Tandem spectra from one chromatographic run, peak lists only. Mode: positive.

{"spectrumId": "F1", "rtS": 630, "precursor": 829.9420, "masses": [829.9381, 70.0644, 136.0747, 365.2166, 110.0700, 463.2290, 183.1488, 211.1451, 155.0818, 235.1441], "heights": [1.000, 0.492, 0.318, 0.315, 0.306, 0.261, 0.237, 0.234, 0.216, 0.216]}

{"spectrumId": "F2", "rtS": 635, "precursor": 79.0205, "masses": [63.9971, 79.0206, 46.9933, 62.9897, 62.0175, 48.9735, 61.0106, 77.0372, 47.9940], "heights": [1.000, 0.455, 0.120, 0.092, 0.085, 0.063, 0.063, 0.042, 0.034]}

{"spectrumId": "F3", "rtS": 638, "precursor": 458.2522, "masses": [70.0644, 162.0907, 229.1555, 98.0965, 155.0803, 261.1601, 289.1561, 217.1351, 86.0943, 245.1294], "heights": [1.000, 0.277, 0.267, 0.263, 0.159, 0.129, 0.109, 0.078, 0.067, 0.062]}

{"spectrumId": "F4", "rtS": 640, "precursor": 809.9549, "masses": [360.1931, 70.0649, 263.1390, 361.1927, 86.0948, 638.3447, 229.1541, 809.9548, 126.0575, 696.3982], "heights": [1.000, 0.543, 0.378, 0.234, 0.204, 0.104, 0.103, 0.101, 0.097, 0.091]}

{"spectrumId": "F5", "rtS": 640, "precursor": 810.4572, "masses": [360.1920, 263.1384, 70.0645, 361.1953, 200.1381, 86.0957, 630.8687, 195.1122, 230.1119, 215.1384], "heights": [1.000, 0.522, 0.469, 0.240, 0.214, 0.164, 0.097, 0.086, 0.086, 0.083]}

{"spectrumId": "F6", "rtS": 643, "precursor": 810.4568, "masses": [360.1925, 263.1391, 70.0643, 200.1395, 361.1957, 72.0799, 86.0958, 810.4526, 459.2584, 211.1434], "heights": [1.000, 0.387, 0.382, 0.144, 0.143, 0.124, 0.096, 0.068, 0.058, 0.052]}

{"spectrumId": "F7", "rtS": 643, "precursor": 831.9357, "masses": [831.9365, 70.0644, 759.4129, 86.0957, 244.1291, 170.1362, 728.3839, 578.7873, 736.3900, 754.3674], "heights": [1.000, 0.581, 0.173, 0.162, 0.147, 0.134, 0.123, 0.114, 0.107, 0.107]}

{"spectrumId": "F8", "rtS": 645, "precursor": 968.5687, "masses": [473.2754, 70.0643, 72.0800, 171.1122, 474.2776, 496.3132, 120.0815, 199.1085, 169.1339, 968.5688], "heights": [1.000, 0.964, 0.368, 0.358, 0.319, 0.317, 0.289, 0.279, 0.253, 0.236]}

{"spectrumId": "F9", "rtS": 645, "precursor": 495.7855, "masses": [70.0639, 445.2609, 86.0954, 171.1123, 169.1324, 74.0593, 446.2638, 474.7567, 138.0500, 197.1315], "heights": [1.000, 0.367, 0.354, 0.327, 0.321, 0.204, 0.200, 0.193, 0.172, 0.149]}

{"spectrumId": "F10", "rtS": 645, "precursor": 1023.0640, "masses": [360.1915, 263.1380, 340.1621, 653.3604, 361.1921, 1023.0706, 459.2616, 169.1333, 453.2427, 620.3389], "heights": [1.000, 0.469, 0.323, 0.287, 0.210, 0.177, 0.133, 0.129, 0.114, 0.101]}

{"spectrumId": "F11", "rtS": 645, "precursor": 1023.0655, "masses": [360.1923, 1023.0652, 263.1384, 653.3586, 340.1603, 638.3425, 361.1967, 264.1403, 70.0644, 195.1131], "heights": [1.000, 0.682, 0.497, 0.475, 0.190, 0.181, 0.176, 0.175, 0.158, 0.156]}

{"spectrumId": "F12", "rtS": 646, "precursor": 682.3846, "masses": [70.0640, 360.1917, 72.0800, 263.1401, 86.0957, 361.1950, 197.1297, 340.1607, 545.7966, 217.1320], "heights": [1.000, 0.589, 0.579, 0.381, 0.370, 0.284, 0.200, 0.189, 0.178, 0.138]}

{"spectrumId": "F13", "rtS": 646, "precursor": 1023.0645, "masses": [360.1929, 1023.0655, 263.1377, 653.3610, 361.1954, 654.3598, 340.1609, 226.1178, 296.1949, 264.1428], "heights": [1.000, 0.958, 0.759, 0.711, 0.417, 0.228, 0.219, 0.143, 0.133, 0.132]}

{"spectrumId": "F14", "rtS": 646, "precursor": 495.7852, "masses": [70.0642, 74.0591, 169.1329, 72.0803, 199.1078, 171.1119, 445.2617, 86.0975, 181.0969, 317.1511], "heights": [1.000, 0.293, 0.244, 0.148, 0.131, 0.115, 0.110, 0.093, 0.083, 0.078]}

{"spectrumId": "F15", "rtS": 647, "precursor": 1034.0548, "masses": [1034.0558, 263.1378, 360.1949, 361.1940, 340.1598, 591.3052, 362.1960, 155.1173, 653.3562, 116.0728], "heights": [1.000, 0.304, 0.159, 0.141, 0.134, 0.122, 0.092, 0.083, 0.080, 0.078]}

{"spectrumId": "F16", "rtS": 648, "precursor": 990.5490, "masses": [990.5509, 70.0642, 347.2080, 446.2785, 248.1366, 432.2541, 230.1155, 120.0825, 447.2838, 730.4265], "heights": [1.000, 0.310, 0.274, 0.250, 0.232, 0.227, 0.192, 0.177, 0.156, 0.154]}

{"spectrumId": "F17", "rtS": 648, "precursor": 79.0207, "masses": [63.9972, 79.0205, 46.9939, 61.0106, 48.9735, 62.0187, 62.9889], "heights": [1.000, 0.535, 0.117, 0.110, 0.076, 0.072, 0.042]}

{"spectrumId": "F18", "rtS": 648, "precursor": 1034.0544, "masses": [1034.0532, 360.1906, 263.1376, 226.1185, 340.1610, 453.2484, 229.1545, 1020.3165, 654.8459, 540.2743], "heights": [1.000, 0.465, 0.276, 0.255, 0.210, 0.185, 0.175, 0.154, 0.145, 0.140]}

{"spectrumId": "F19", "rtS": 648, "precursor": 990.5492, "masses": [990.5511, 347.2041, 70.0653, 446.2759, 183.1485, 248.1338, 191.1150, 235.1057, 787.4537, 293.1628], "heights": [1.000, 0.625, 0.621, 0.558, 0.385, 0.236, 0.203, 0.189, 0.189, 0.176]}

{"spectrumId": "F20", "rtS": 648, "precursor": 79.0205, "masses": [63.9971, 79.0207, 61.0092, 62.9890, 62.0184, 46.9939, 48.9741, 65.0023], "heights": [1.000, 0.602, 0.104, 0.099, 0.060, 0.056, 0.036, 0.033]}

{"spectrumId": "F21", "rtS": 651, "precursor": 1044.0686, "masses": [245.1133, 1044.0697, 827.4211, 246.1161, 70.0643, 828.4288, 583.3229, 638.3469, 342.1810, 455.2651], "heights": [1.000, 0.707, 0.397, 0.202, 0.173, 0.137, 0.122, 0.120, 0.091, 0.085]}

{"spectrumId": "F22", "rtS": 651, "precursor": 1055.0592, "masses": [1055.0604, 941.4981, 200.1396, 245.1130, 183.1497, 228.1321, 70.0640, 941.9934, 391.2325, 1045.0743], "heights": [1.000, 0.192, 0.187, 0.185, 0.119, 0.102, 0.101, 0.084, 0.082, 0.068]}

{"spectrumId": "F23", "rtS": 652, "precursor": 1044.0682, "masses": [245.1131, 1044.0682, 827.4190, 583.3235, 828.4237, 70.0643, 455.2647, 1032.5942, 638.3481, 246.1168], "heights": [1.000, 0.509, 0.478, 0.330, 0.252, 0.205, 0.139, 0.112, 0.109, 0.095]}

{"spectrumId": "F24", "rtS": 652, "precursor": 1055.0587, "masses": [1055.0597, 245.1147, 200.1378, 941.4968, 940.9954, 70.0643, 942.0038, 308.1964, 819.9476, 1045.0707], "heights": [1.000, 0.205, 0.179, 0.141, 0.133, 0.111, 0.080, 0.077, 0.070, 0.069]}

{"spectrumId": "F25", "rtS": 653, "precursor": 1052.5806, "masses": [245.1125, 1044.0637, 1043.5665, 1044.5714, 827.4211, 200.1394, 583.3221, 209.0931, 342.1810, 246.1120], "heights": [1.000, 0.444, 0.430, 0.351, 0.346, 0.246, 0.219, 0.189, 0.138, 0.131]}

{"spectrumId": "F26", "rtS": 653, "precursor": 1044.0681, "masses": [245.1133, 1044.0680, 827.4189, 583.3210, 828.4247, 246.1163, 638.3474, 342.1800, 70.0647, 455.2655], "heights": [1.000, 0.940, 0.402, 0.182, 0.166, 0.144, 0.134, 0.115, 0.104, 0.077]}

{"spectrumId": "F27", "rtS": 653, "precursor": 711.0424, "masses": [70.0642, 200.1390, 635.0009, 635.3336, 633.6675, 228.1367, 633.9979, 633.3353, 634.3326, 245.1110], "heights": [1.000, 0.918, 0.918, 0.776, 0.516, 0.417, 0.393, 0.296, 0.234, 0.224]}

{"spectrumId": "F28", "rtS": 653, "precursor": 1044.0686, "masses": [245.1131, 1044.0680, 827.4210, 583.3235, 828.4241, 70.0643, 246.1173, 638.3497, 342.1803, 455.2655], "heights": [1.000, 0.958, 0.422, 0.201, 0.194, 0.135, 0.122, 0.112, 0.103, 0.082]}

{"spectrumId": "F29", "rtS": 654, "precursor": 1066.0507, "masses": [1066.0498, 1001.5211, 1064.5377, 211.1418, 952.4854, 1043.5291, 1057.5485, 997.0085, 1057.0697, 755.3757], "heights": [1.000, 0.118, 0.090, 0.085, 0.079, 0.078, 0.078, 0.070, 0.067, 0.066]}

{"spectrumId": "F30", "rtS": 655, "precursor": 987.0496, "masses": [245.1117, 827.4149, 987.0501, 183.1472, 70.0652, 864.5016, 583.3227, 638.3408, 308.2003, 195.1112], "heights": [1.000, 0.401, 0.397, 0.221, 0.200, 0.146, 0.142, 0.137, 0.133, 0.131]}

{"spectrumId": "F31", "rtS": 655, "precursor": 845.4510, "masses": [245.1132, 70.0647, 845.4570, 226.1164, 340.1631, 779.0802, 72.0791, 838.1329, 653.3604, 173.1281], "heights": [1.000, 0.391, 0.314, 0.181, 0.154, 0.153, 0.108, 0.105, 0.104, 0.102]}

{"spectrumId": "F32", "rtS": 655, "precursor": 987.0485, "masses": [245.1142, 827.4200, 987.0532, 246.1125, 583.3221, 70.0644, 472.2890, 211.1431, 733.4238, 751.4226], "heights": [1.000, 0.467, 0.354, 0.258, 0.245, 0.234, 0.171, 0.140, 0.130, 0.123]}

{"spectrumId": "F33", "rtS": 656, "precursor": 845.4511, "masses": [245.1128, 845.4534, 70.0648, 653.3594, 86.0952, 246.1181, 622.3343, 622.8404, 778.7488, 340.1641], "heights": [1.000, 0.500, 0.392, 0.187, 0.168, 0.167, 0.142, 0.137, 0.128, 0.126]}

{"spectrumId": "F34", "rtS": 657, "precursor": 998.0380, "masses": [998.0375, 245.1139, 308.1988, 72.0795, 244.1311, 941.9907, 226.1514, 70.0650, 137.0790, 211.1452], "heights": [1.000, 0.206, 0.162, 0.146, 0.140, 0.140, 0.122, 0.118, 0.116, 0.112]}

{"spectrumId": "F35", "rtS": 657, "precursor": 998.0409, "masses": [998.0422, 245.1125, 70.0639, 129.1012, 308.1974, 211.1426, 229.1544, 988.0573, 183.1507, 120.0805], "heights": [1.000, 0.214, 0.182, 0.134, 0.121, 0.112, 0.112, 0.109, 0.105, 0.083]}

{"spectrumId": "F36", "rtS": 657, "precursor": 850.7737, "masses": [70.0646, 784.4046, 784.0705, 245.1146, 850.7762, 786.0771, 340.1652, 785.7492, 226.1184, 653.3527], "heights": [1.000, 1.000, 0.884, 0.799, 0.572, 0.569, 0.506, 0.450, 0.362, 0.352]}

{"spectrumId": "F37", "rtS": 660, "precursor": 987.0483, "masses": [245.1131, 987.0510, 70.0645, 827.4174, 583.3210, 865.0018, 246.1176, 828.4258, 342.1802, 472.2887], "heights": [1.000, 0.501, 0.193, 0.133, 0.101, 0.097, 0.096, 0.091, 0.089, 0.073]}

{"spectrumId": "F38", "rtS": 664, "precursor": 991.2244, "masses": [86.0954, 991.2302, 356.1828, 70.0638, 715.3962, 115.0885, 468.2433, 499.2765, 128.0798, 198.1222], "heights": [1.000, 0.947, 0.789, 0.590, 0.563, 0.505, 0.390, 0.384, 0.363, 0.337]}

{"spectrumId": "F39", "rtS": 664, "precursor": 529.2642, "masses": [130.0649, 255.1133, 227.1175, 70.0641, 283.1078, 229.1559, 256.1143, 131.0692, 158.0605, 228.1209], "heights": [1.000, 0.937, 0.475, 0.454, 0.287, 0.219, 0.115, 0.102, 0.091, 0.080]}

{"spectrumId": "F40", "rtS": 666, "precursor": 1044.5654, "masses": [245.1142, 1044.5621, 827.4236, 828.4256, 933.5273, 584.3239, 70.0641, 72.0807, 1033.6108, 638.3456], "heights": [1.000, 0.404, 0.317, 0.239, 0.194, 0.165, 0.148, 0.130, 0.126, 0.120]}

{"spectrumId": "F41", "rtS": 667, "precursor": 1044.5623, "masses": [245.1134, 1044.5648, 827.4213, 638.3515, 583.3195, 455.2631, 866.4455, 620.3464, 828.4342, 923.0250], "heights": [1.000, 0.577, 0.328, 0.230, 0.228, 0.171, 0.135, 0.132, 0.124, 0.121]}

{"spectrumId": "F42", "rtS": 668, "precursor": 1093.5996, "masses": [344.1819, 926.4863, 1093.5996, 927.4907, 583.3196, 70.0646, 638.3477, 199.1060, 345.1872, 227.1008], "heights": [1.000, 0.973, 0.867, 0.530, 0.380, 0.336, 0.301, 0.263, 0.238, 0.225]}

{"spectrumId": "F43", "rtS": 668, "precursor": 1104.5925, "masses": [1104.5922, 991.0303, 344.1816, 70.0643, 86.0955, 991.5314, 1094.6066, 990.5342, 227.1037, 819.4487], "heights": [1.000, 0.276, 0.252, 0.203, 0.197, 0.191, 0.183, 0.159, 0.146, 0.130]}

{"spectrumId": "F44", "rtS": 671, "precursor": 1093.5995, "masses": [344.1813, 1093.6024, 926.4851, 227.1029, 583.3210, 927.4885, 638.3478, 70.0642, 199.1069, 342.1795], "heights": [1.000, 0.856, 0.697, 0.424, 0.360, 0.342, 0.235, 0.219, 0.198, 0.176]}

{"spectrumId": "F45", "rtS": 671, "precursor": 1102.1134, "masses": [1093.6039, 1094.1042, 344.1814, 1093.1010, 926.4868, 199.1061, 583.3217, 70.0641, 991.0296, 455.2640], "heights": [1.000, 0.750, 0.734, 0.601, 0.582, 0.448, 0.391, 0.363, 0.363, 0.327]}

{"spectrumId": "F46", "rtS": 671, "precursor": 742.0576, "masses": [666.3495, 70.0643, 666.6886, 666.0169, 200.1387, 668.0227, 72.0801, 667.0192, 228.1328, 474.7402], "heights": [1.000, 0.658, 0.562, 0.560, 0.548, 0.536, 0.303, 0.284, 0.278, 0.234]}

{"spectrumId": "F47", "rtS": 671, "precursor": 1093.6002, "masses": [1093.5986, 344.1806, 926.4854, 227.1028, 583.3204, 927.4865, 199.1069, 70.0643, 345.1841, 455.2649], "heights": [1.000, 0.733, 0.447, 0.356, 0.262, 0.260, 0.228, 0.170, 0.169, 0.154]}

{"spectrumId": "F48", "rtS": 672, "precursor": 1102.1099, "masses": [1093.6024, 344.1819, 227.1033, 1093.1018, 1094.1016, 818.9469, 990.5327, 926.4857, 1094.6007, 583.3219], "heights": [1.000, 0.957, 0.642, 0.529, 0.529, 0.474, 0.462, 0.439, 0.407, 0.368]}

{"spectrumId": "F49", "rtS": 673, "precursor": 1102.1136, "masses": [1093.6010, 344.1802, 227.1027, 1093.0986, 1094.5966, 345.1805, 1094.1040, 229.1162, 926.4846, 990.5266], "heights": [1.000, 0.983, 0.856, 0.823, 0.688, 0.555, 0.530, 0.428, 0.414, 0.406]}

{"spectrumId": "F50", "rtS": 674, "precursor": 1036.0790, "masses": [1036.0844, 344.1804, 926.4816, 199.1059, 86.0954, 70.0637, 927.4949, 342.1796, 638.3469, 864.5024], "heights": [1.000, 0.950, 0.656, 0.510, 0.440, 0.415, 0.386, 0.357, 0.332, 0.315]}

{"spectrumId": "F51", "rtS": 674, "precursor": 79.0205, "masses": [63.9970, 79.0207, 46.9946, 61.0106, 62.0179], "heights": [1.000, 0.499, 0.103, 0.062, 0.037]}

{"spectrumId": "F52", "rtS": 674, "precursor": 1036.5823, "masses": [344.1818, 1036.5748, 926.4800, 227.1028, 583.3210, 70.0646, 927.5041, 947.5453, 308.1965, 638.3464], "heights": [1.000, 0.726, 0.665, 0.652, 0.574, 0.532, 0.384, 0.335, 0.306, 0.290]}

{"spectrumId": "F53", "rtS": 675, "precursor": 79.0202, "masses": [63.9972, 61.0102, 79.0205, 46.9940, 62.0173, 62.9898, 65.4769, 47.9656, 55.9360], "heights": [1.000, 0.182, 0.169, 0.148, 0.115, 0.110, 0.099, 0.039, 0.031]}

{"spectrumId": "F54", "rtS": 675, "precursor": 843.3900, "masses": [843.3896, 603.3224, 86.0960, 414.2054, 72.0793, 245.1116, 527.3016, 771.4078, 149.0680, 430.2041], "heights": [1.000, 0.198, 0.132, 0.132, 0.129, 0.110, 0.108, 0.103, 0.098, 0.098]}

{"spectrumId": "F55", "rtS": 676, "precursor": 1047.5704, "masses": [1047.5745, 70.0643, 245.1124, 86.0973, 1033.9680, 1037.5873, 990.5276, 211.1458, 1015.1225, 190.1273], "heights": [1.000, 0.212, 0.199, 0.184, 0.173, 0.165, 0.139, 0.128, 0.124, 0.122]}

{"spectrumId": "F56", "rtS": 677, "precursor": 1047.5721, "masses": [1047.5728, 86.0973, 70.0641, 227.1025, 104.0533, 129.1014, 229.1544, 1033.7998, 195.1144, 211.1444], "heights": [1.000, 0.524, 0.269, 0.226, 0.204, 0.183, 0.180, 0.180, 0.139, 0.139]}

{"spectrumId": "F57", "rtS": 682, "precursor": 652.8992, "masses": [70.0647, 473.2773, 86.0956, 244.1262, 226.1180, 264.1749, 213.1598, 71.0673, 72.0799, 126.0563], "heights": [1.000, 0.545, 0.441, 0.351, 0.326, 0.272, 0.222, 0.171, 0.169, 0.166]}

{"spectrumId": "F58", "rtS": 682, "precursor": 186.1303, "masses": [61.0099, 89.0414, 127.0932, 99.0627, 65.0375, 85.0455, 163.1189, 75.0245, 115.0546, 142.0661], "heights": [1.000, 0.102, 0.086, 0.060, 0.042, 0.042, 0.037, 0.036, 0.034, 0.033]}

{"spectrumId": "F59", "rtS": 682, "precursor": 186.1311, "masses": [61.0098, 127.0934, 99.0628, 90.0462, 79.0204, 145.1042, 116.0501, 75.0257, 83.0842, 90.0329], "heights": [1.000, 0.135, 0.104, 0.064, 0.062, 0.048, 0.047, 0.047, 0.042, 0.034]}

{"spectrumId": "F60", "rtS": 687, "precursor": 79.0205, "masses": [63.9972, 79.0214, 62.9893, 61.0104, 46.9944, 62.0171], "heights": [1.000, 0.413, 0.150, 0.090, 0.064, 0.048]}

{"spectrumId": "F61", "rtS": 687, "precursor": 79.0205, "masses": [63.9974, 46.9941, 62.9883, 48.9734, 65.9929, 51.0228, 68.5002, 59.9766, 45.9860, 49.4982], "heights": [1.000, 0.323, 0.191, 0.094, 0.054, 0.051, 0.041, 0.040, 0.039, 0.037]}

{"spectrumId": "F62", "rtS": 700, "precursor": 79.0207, "masses": [63.9970, 79.0207, 61.0108, 62.9887, 77.0383, 48.9741, 62.0187, 65.0006], "heights": [1.000, 0.702, 0.121, 0.104, 0.088, 0.059, 0.053, 0.043]}

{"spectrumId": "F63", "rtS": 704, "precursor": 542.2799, "masses": [70.0650, 136.0766, 213.0878, 72.0799, 120.0796, 183.1470, 437.2108, 446.7492, 91.0551, 92.0569], "heights": [1.000, 0.359, 0.111, 0.110, 0.068, 0.058, 0.056, 0.049, 0.040, 0.040]}

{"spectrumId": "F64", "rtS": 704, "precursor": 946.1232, "masses": [86.0951, 129.1025, 760.8075, 217.0821, 72.0838, 749.8167, 136.0765, 199.1057, 806.4509, 942.6580], "heights": [1.000, 0.545, 0.393, 0.291, 0.273, 0.215, 0.211, 0.211, 0.207, 0.200]}

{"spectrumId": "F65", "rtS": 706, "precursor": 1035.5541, "masses": [245.1134, 1035.5552, 930.0045, 827.4193, 246.1160, 455.2732, 583.3228, 1033.6035, 486.2718, 70.0636], "heights": [1.000, 0.522, 0.332, 0.307, 0.226, 0.198, 0.177, 0.174, 0.163, 0.144]}

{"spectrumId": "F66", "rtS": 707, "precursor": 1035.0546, "masses": [245.1129, 583.3193, 827.4219, 638.3519, 1035.0502, 308.1604, 197.1279, 930.5097, 342.1806, 933.5325], "heights": [1.000, 0.533, 0.500, 0.277, 0.277, 0.268, 0.262, 0.238, 0.205, 0.196]}

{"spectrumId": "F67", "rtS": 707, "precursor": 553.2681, "masses": [70.0641, 136.0773, 422.1992, 503.7372, 539.2702, 417.2264, 309.0122, 422.7056, 289.0766, 471.7375], "heights": [1.000, 0.834, 0.270, 0.218, 0.173, 0.150, 0.137, 0.137, 0.134, 0.134]}

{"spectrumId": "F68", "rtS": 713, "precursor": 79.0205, "masses": [63.9974, 79.0205, 61.0095, 62.0179, 48.9728, 46.9947, 64.9965, 65.4786, 50.9715, 68.5017], "heights": [1.000, 0.711, 0.157, 0.135, 0.075, 0.059, 0.051, 0.044, 0.041, 0.040]}

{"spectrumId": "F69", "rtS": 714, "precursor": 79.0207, "masses": [63.9972, 79.0206, 46.9942, 62.0171, 62.9884, 60.4812, 61.0118], "heights": [1.000, 0.613, 0.134, 0.075, 0.039, 0.035, 0.035]}

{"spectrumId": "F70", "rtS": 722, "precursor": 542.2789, "masses": [70.0650, 136.0751, 213.0854, 72.0796, 240.1723, 96.0429, 365.2292, 71.0693, 183.1492, 475.2141], "heights": [1.000, 0.149, 0.133, 0.086, 0.086, 0.083, 0.076, 0.072, 0.072, 0.072]}

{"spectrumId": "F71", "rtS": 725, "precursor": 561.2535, "masses": [561.2502, 70.0642, 132.9883, 547.2476, 69.0683, 446.2105, 346.1650, 430.1974, 455.2332, 197.0925], "heights": [1.000, 0.295, 0.155, 0.137, 0.134, 0.116, 0.113, 0.113, 0.113, 0.107]}

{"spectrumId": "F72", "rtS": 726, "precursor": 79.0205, "masses": [63.9972, 79.0207, 61.0102, 62.0171, 46.9936, 65.4788, 60.9744, 64.0182, 74.4835, 48.9746], "heights": [1.000, 0.806, 0.142, 0.052, 0.051, 0.046, 0.041, 0.040, 0.038, 0.036]}

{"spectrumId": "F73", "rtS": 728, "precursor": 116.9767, "masses": [72.0806, 55.0535, 57.0566, 56.0506, 88.0770], "heights": [1.000, 0.287, 0.201, 0.169, 0.105]}

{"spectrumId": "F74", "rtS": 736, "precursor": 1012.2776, "masses": [86.0954, 204.1345, 320.1678, 1003.0146, 573.3465, 223.0727, 229.1538, 271.1484, 962.8746, 525.9747], "heights": [1.000, 0.432, 0.322, 0.224, 0.189, 0.186, 0.182, 0.178, 0.178, 0.174]}

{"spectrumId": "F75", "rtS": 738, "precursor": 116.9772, "masses": [72.0801, 55.0532, 70.0659, 98.0939, 87.9705, 76.9256, 58.0654, 60.9857, 57.0572, 73.8785], "heights": [1.000, 0.286, 0.148, 0.141, 0.138, 0.124, 0.114, 0.103, 0.090, 0.072]}

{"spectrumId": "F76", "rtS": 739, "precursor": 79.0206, "masses": [63.9968, 46.9936, 79.0203, 61.0098, 62.0180, 64.9690, 60.9733, 48.9726, 69.4872, 60.4813], "heights": [1.000, 0.293, 0.245, 0.119, 0.092, 0.066, 0.050, 0.047, 0.047, 0.045]}

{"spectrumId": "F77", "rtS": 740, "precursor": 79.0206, "masses": [63.9975, 79.0212, 61.0100, 46.9948, 62.0172, 62.9889, 48.9739, 68.9829, 72.9937], "heights": [1.000, 0.369, 0.221, 0.100, 0.078, 0.072, 0.056, 0.054, 0.052]}

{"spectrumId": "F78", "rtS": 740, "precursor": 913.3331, "masses": [468.1677, 369.0634, 469.1716, 343.0841, 370.0658, 470.1665, 371.0594], "heights": [1.000, 0.455, 0.208, 0.099, 0.078, 0.042, 0.031]}

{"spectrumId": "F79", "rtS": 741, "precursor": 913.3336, "masses": [468.1679, 369.0634, 469.1705, 343.0841, 370.0660, 470.1708], "heights": [1.000, 0.550, 0.311, 0.122, 0.099, 0.075]}

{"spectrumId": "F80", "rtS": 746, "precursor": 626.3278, "masses": [211.1445, 188.0452, 70.0641, 183.1485, 273.1332, 116.0704, 160.0507, 301.1306, 326.2072, 398.1799], "heights": [1.000, 0.938, 0.848, 0.437, 0.418, 0.333, 0.315, 0.286, 0.224, 0.178]}

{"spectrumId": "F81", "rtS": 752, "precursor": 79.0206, "masses": [63.9971, 79.0206, 61.0107, 62.0184, 46.9940], "heights": [1.000, 0.580, 0.213, 0.122, 0.058]}

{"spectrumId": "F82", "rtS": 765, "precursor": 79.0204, "masses": [79.0208, 63.9977, 61.0099, 58.9854, 62.0176, 59.9762, 64.9974], "heights": [1.000, 0.759, 0.117, 0.093, 0.086, 0.079, 0.065]}

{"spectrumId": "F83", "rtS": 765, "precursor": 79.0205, "masses": [63.9973, 79.0203, 61.0100, 48.9738, 46.9941, 62.0169, 65.4785, 48.0537, 47.0723, 48.3224], "heights": [1.000, 0.502, 0.281, 0.169, 0.165, 0.091, 0.091, 0.059, 0.040, 0.038]}

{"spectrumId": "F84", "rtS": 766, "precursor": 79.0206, "masses": [63.9970, 79.0210, 46.9937, 62.0171, 65.4789, 60.9730, 61.0136, 61.9473], "heights": [1.000, 0.297, 0.149, 0.088, 0.064, 0.047, 0.041, 0.041]}

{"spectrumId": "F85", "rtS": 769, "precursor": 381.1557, "masses": [105.0328, 231.1285, 146.0341, 105.0455, 164.0588, 118.0430, 85.0643, 72.0810, 86.0950, 188.0456], "heights": [1.000, 0.172, 0.161, 0.153, 0.153, 0.125, 0.108, 0.103, 0.103, 0.100]}

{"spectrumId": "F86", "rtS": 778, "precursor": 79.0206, "masses": [63.9972, 79.0216, 46.9936, 61.0103, 65.4789, 67.9919, 59.9665, 55.9814], "heights": [1.000, 0.368, 0.266, 0.147, 0.105, 0.076, 0.046, 0.035]}

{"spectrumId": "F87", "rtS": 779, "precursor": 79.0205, "masses": [63.9971, 79.0205, 61.0095, 46.9950, 62.9886, 69.4847, 48.9729, 62.0212, 60.4799, 47.9666], "heights": [1.000, 0.362, 0.111, 0.085, 0.057, 0.057, 0.056, 0.050, 0.047, 0.039]}

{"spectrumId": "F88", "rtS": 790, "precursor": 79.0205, "masses": [63.9971, 46.9939, 79.0213, 61.0083, 65.9943, 62.9899, 54.4967, 63.0213, 65.0042, 72.9405], "heights": [1.000, 0.205, 0.105, 0.096, 0.096, 0.076, 0.071, 0.040, 0.039, 0.039]}

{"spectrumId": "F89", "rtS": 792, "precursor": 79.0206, "masses": [63.9973, 79.0217, 62.0171, 46.9943, 61.0105, 48.9746, 68.9826, 45.9884], "heights": [1.000, 0.417, 0.180, 0.155, 0.120, 0.060, 0.035, 0.032]}

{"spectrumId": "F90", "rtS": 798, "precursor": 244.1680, "masses": [244.1703, 159.0676, 172.0744, 70.0638, 103.0517, 160.0690, 176.0722, 80.9476], "heights": [1.000, 0.551, 0.438, 0.279, 0.174, 0.087, 0.087, 0.083]}

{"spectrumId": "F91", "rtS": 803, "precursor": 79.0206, "masses": [63.9974, 79.0208, 61.0104, 46.9943, 62.0169, 64.9995], "heights": [1.000, 0.515, 0.159, 0.075, 0.056, 0.032]}

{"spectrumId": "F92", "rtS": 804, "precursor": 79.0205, "masses": [63.9972, 79.0207, 61.0103, 62.0184, 62.9901, 58.9877, 48.9738, 66.4908, 46.9938], "heights": [1.000, 0.368, 0.226, 0.119, 0.065, 0.040, 0.036, 0.035, 0.034]}

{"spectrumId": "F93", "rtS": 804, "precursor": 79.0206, "masses": [63.9969, 79.0211, 61.0106, 46.9938, 62.9919, 48.9739, 60.9742], "heights": [1.000, 0.330, 0.239, 0.220, 0.083, 0.070, 0.060]}

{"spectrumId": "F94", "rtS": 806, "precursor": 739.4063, "masses": [188.0449, 229.1551, 70.0642, 301.1265, 439.2889, 101.0713, 211.1418, 709.7168, 230.1569, 460.2719], "heights": [1.000, 0.748, 0.626, 0.374, 0.202, 0.183, 0.153, 0.145, 0.137, 0.137]}

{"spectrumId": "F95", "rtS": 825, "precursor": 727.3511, "masses": [261.0774, 326.2060, 233.0824, 211.1458, 183.1471, 499.2066, 374.1622, 116.0692, 402.1539, 70.0655], "heights": [1.000, 0.285, 0.219, 0.216, 0.213, 0.211, 0.187, 0.181, 0.165, 0.131]}

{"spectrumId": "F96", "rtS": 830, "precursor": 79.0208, "masses": [63.9971, 79.0205, 61.0096, 62.0178, 62.9884, 46.9942, 64.9734, 58.5033, 60.9854, 51.4749], "heights": [1.000, 0.458, 0.166, 0.071, 0.060, 0.047, 0.047, 0.044, 0.036, 0.031]}

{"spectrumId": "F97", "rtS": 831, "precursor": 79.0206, "masses": [63.9973, 65.9930, 61.0101, 47.9808, 48.9740, 59.9762, 62.9894, 50.9680, 63.7590, 64.9965], "heights": [1.000, 0.167, 0.113, 0.093, 0.077, 0.068, 0.068, 0.066, 0.058, 0.058]}

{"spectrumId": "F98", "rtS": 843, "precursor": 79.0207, "masses": [63.9971, 79.0209, 61.0095, 48.9741, 62.0183, 46.9925], "heights": [1.000, 0.481, 0.123, 0.094, 0.036, 0.031]}

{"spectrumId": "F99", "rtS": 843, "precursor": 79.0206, "masses": [63.9971, 68.4992, 46.9932, 65.9930, 48.9725, 62.9902, 59.9761, 79.0216, 54.4954, 60.4810], "heights": [1.000, 0.131, 0.108, 0.108, 0.105, 0.095, 0.088, 0.085, 0.082, 0.072]}

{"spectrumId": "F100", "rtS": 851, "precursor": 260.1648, "masses": [260.1629, 146.0603, 147.0702, 188.0700, 175.0609, 102.0550, 136.9216, 156.0921, 107.0869, 131.0119], "heights": [1.000, 0.598, 0.413, 0.299, 0.214, 0.136, 0.136, 0.107, 0.100, 0.085]}

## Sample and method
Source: Pseudomonas aeruginosa
Acquired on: timsTOF Pro
Sample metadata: strain: isolate MHH17546; method: reversed-phase C18 LC-MS, ESI positive, timsTOF Pro; time: grown to OD600 about 2; extract: methanol; material: bacterial cell pellet; medium: LB medium
Study: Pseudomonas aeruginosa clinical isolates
